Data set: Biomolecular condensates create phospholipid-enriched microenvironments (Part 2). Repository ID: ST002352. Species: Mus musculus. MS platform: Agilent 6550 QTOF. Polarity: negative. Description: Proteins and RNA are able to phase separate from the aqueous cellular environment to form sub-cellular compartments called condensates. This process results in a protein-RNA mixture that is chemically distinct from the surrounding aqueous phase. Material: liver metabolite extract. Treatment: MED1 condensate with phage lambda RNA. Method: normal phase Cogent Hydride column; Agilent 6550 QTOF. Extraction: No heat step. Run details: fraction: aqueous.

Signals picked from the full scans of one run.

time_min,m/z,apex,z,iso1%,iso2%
22.90,448.389,8.0e3,-,-,-
22.91,405.904,2.8e4,-,-,-
22.91,605.861,2.4e4,-,-,-
22.91,318.889,2.2e4,-,-,-
22.91,546.847,2.2e4,1,38,-
22.91,570.845,1.7e4,-,-,-
22.91,557.865,1.6e4,-,-,-
22.91,614.852,1.5e4,-,-,-
22.91,426.902,1.3e4,-,-,-
22.91,366.890,1.3e4,-,-,-
22.91,606.348,1.1e4,-,-,-
22.91,673.824,1.0e4,-,-,-
22.91,540.860,9.9e3,-,-,-
22.91,709.323,9.8e3,-,-,-
22.93,365.930,3.7e4,-,-,-
22.93,376.910,2.7e4,-,-,-
22.93,512.910,2.5e4,-,-,-
22.93,604.862,2.3e4,-,-,-
22.93,553.361,1.7e4,-,-,-
22.93,613.853,1.6e4,-,-,-
22.93,410.884,1.5e4,-,-,-
22.93,616.880,1.3e4,-,-,-
22.93,376.394,1.2e4,-,-,-
22.93,478.872,1.2e4,-,-,-
22.93,434.889,1.1e4,-,-,-
22.93,565.858,1.0e4,-,-,-
22.93,918.785,7.8e3,-,-,-
22.93,874.781,7.7e3,-,-,-
22.93,634.843,7.1e3,-,-,-
22.95,499.895,4.2e4,-,-,-
22.95,406.903,3.9e4,-,-,-
22.95,648.823,3.6e4,-,-,-
22.95,647.826,3.0e4,-,-,-
22.95,606.862,2.1e4,1,51,-
22.95,769.809,2.0e4,-,-,-
22.95,794.807,1.9e4,-,-,-
22.95,707.840,1.5e4,-,-,-
22.95,810.816,1.3e4,-,-,-
22.95,900.777,1.2e4,-,-,-
22.95,631.862,1.0e4,-,-,-
22.95,716.827,8.4e3,-,-,-
22.95,669.832,8.2e3,-,-,-
22.95,656.338,7.6e3,-,-,-
22.95,616.846,7.6e3,-,-,-
22.95,435.889,7.3e3,-,-,-
22.95,584.853,7.3e3,-,-,-
22.95,464.877,7.3e3,-,-,-
22.96,601.872,3.8e4,-,-,-
22.96,361.899,3.2e4,-,-,-
22.96,275.936,2.9e4,-,-,-
22.96,285.989,2.9e4,-,-,-
22.96,427.883,2.2e4,2,69,-
22.96,466.870,2.1e4,1,44,-
22.96,797.802,2.0e4,-,-,-
22.96,501.880,1.9e4,-,-,-
22.96,395.870,1.7e4,-,-,-
22.96,375.396,1.6e4,-,-,-
22.96,605.348,1.6e4,-,-,-
22.96,426.884,1.4e4,-,-,-
22.96,397.912,1.3e4,-,-,-
22.96,531.860,1.2e4,-,-,-
22.96,508.881,1.2e4,-,-,-
22.96,324.918,1.2e4,-,-,-
22.96,615.885,1.0e4,-,-,-
22.96,366.391,9.9e3,-,-,-
22.96,604.350,9.8e3,-,-,-
22.96,500.376,9.3e3,-,-,-
22.96,360.902,9.1e3,-,-,-
22.96,581.938,9.0e3,-,-,-
22.96,595.844,9.0e3,-,-,-
22.96,532.862,8.7e3,-,-,-
22.96,329.923,8.6e3,-,-,-
22.96,470.367,8.6e3,-,-,-
22.96,560.367,8.2e3,-,-,-
22.96,621.834,7.6e3,-,-,-
22.96,568.855,7.6e3,-,-,-
22.96,686.821,7.1e3,-,-,-
22.96,658.836,7.1e3,-,-,-
22.98,378.913,4.2e4,-,-,-
22.98,665.835,4.0e4,-,-,-
22.98,174.956,3.9e4,-,-,-
22.98,453.892,3.3e4,-,-,-
22.98,293.892,3.3e4,-,-,-
22.98,407.941,3.0e4,-,-,-
22.98,690.834,3.0e4,-,-,-
22.98,312.903,2.2e4,-,-,-
22.98,770.807,2.1e4,-,-,-
22.98,277.932,1.8e4,-,-,-
22.98,479.872,1.7e4,-,-,-
22.98,553.863,1.7e4,-,-,-
22.98,708.836,1.6e4,-,-,-
22.98,518.852,1.5e4,-,-,-
22.98,384.901,1.4e4,-,-,-
22.98,662.837,1.3e4,-,-,-
22.98,751.802,1.3e4,-,-,-
22.98,704.846,1.3e4,-,-,-
22.98,592.851,1.2e4,-,-,-
22.98,899.779,1.2e4,-,-,-
22.98,331.919,1.1e4,-,-,-
22.98,374.899,1.0e4,-,-,-
22.98,457.880,9.0e3,-,-,-
22.98,545.357,9.0e3,-,-,-
22.98,42.002,8.8e3,-,-,-
22.98,767.813,8.6e3,-,-,-
22.98,417.880,8.4e3,-,-,-
22.98,622.830,8.1e3,-,-,-
22.98,572.859,7.3e3,-,-,-
22.98,508.380,7.3e3,-,-,-
22.98,750.806,7.1e3,-,-,-
22.98,156.946,7.0e3,-,-,-
22.98,390.933,6.8e3,-,-,-
22.98,488.375,6.8e3,-,-,-
23.00,666.832,4.2e4,1,52,-
23.00,500.889,3.1e4,-,-,-
23.00,366.928,2.6e4,-,-,-
23.00,383.904,2.5e4,-,-,-
23.00,706.843,2.2e4,-,-,-
23.00,285.961,2.1e4,-,-,-
23.00,381.977,2.0e4,-,-,-
23.00,409.937,2.0e4,-,-,-
23.00,664.837,2.0e4,-,-,-
23.00,363.897,1.9e4,-,-,-
23.00,437.932,1.8e4,-,-,-
23.00,449.386,1.5e4,-,-,-
23.00,600.874,1.5e4,-,-,-
23.00,468.903,1.3e4,-,-,-
23.00,814.810,1.3e4,-,-,-
23.00,410.935,1.2e4,-,-,-
23.00,661.839,9.9e3,-,-,-
23.00,481.888,9.5e3,-,-,-
23.00,450.385,9.1e3,-,-,-
23.00,109.997,7.9e3,-,-,-
23.00,517.858,7.3e3,-,-,-
23.00,761.310,7.2e3,-,-,-
23.00,487.376,6.8e3,-,-,-
23.00,412.884,6.6e3,-,-,-
23.01,247.941,3.5e4,-,-,-
23.01,232.980,3.3e4,-,-,-
23.01,285.983,2.9e4,-,-,-
23.01,294.890,2.7e4,-,-,-
23.01,528.887,2.5e4,-,-,-
23.01,378.943,2.5e4,-,-,-
23.01,558.863,2.3e4,-,-,-
23.01,705.845,2.1e4,-,-,-
23.01,560.864,2.0e4,-,-,-
23.01,575.874,1.6e4,-,-,-
23.01,438.882,1.5e4,-,-,-
23.01,798.801,1.5e4,1,59,-
23.01,656.837,1.3e4,-,-,-
23.01,612.855,1.2e4,-,-,-
23.01,397.918,1.1e4,-,-,-
23.01,441.382,1.1e4,-,-,-
23.01,511.876,9.1e3,-,-,-
23.01,170.018,7.8e3,-,-,-
23.01,289.265,7.6e3,-,-,-
23.01,628.863,6.7e3,-,-,-
23.03,248.939,2.9e4,-,-,-
23.03,427.383,2.2e4,-,-,-
23.03,392.929,1.9e4,-,-,-
23.03,496.902,1.8e4,-,-,-
23.03,564.856,1.7e4,-,-,-
23.03,339.899,1.6e4,-,-,-
23.03,422.919,1.3e4,-,-,-
23.03,812.811,1.2e4,-,-,-
23.03,261.956,9.9e3,-,-,-
23.03,636.837,6.9e3,-,-,-
23.05,576.872,1.9e4,-,-,-
23.05,783.819,8.5e3,-,-,-
23.06,439.925,1.2e4,-,-,-
23.06,632.860,1.1e4,-,-,-
23.06,566.860,7.4e3,-,-,-
23.06,720.847,6.6e3,-,-,-
23.08,260.956,4.3e4,-,-,-
23.08,187.974,2.7e4,-,-,-
23.08,278.929,2.2e4,-,-,-
23.08,710.836,1.6e4,1,55,-
23.08,293.946,1.5e4,-,-,-
23.08,488.876,1.4e4,-,-,-
23.08,663.839,1.3e4,-,-,-
23.08,502.373,1.2e4,-,-,-
23.08,917.785,9.1e3,-,-,-
23.09,407.903,1.6e4,-,-,-
23.09,465.873,1.5e4,-,-,-
23.09,491.870,1.3e4,-,-,-
23.09,657.837,1.3e4,-,-,-
23.11,303.929,2.9e4,-,-,-
23.11,287.955,1.6e4,-,-,-
23.11,306.909,1.5e4,-,-,-
23.11,404.907,1.1e4,-,-,-
23.11,354.909,9.0e3,-,-,-
23.11,347.935,7.6e3,-,-,-
23.11,612.355,7.2e3,-,-,-
23.13,811.813,1.0e4,-,-,-
23.13,615.850,9.8e3,-,-,-
23.13,421.918,8.4e3,-,-,-
23.13,539.863,7.8e3,-,-,-
23.13,329.030,7.7e3,-,-,-
23.13,255.233,7.5e3,-,-,-
23.14,709.836,1.8e4,-,-,-
23.16,156.003,2.9e4,-,-,-
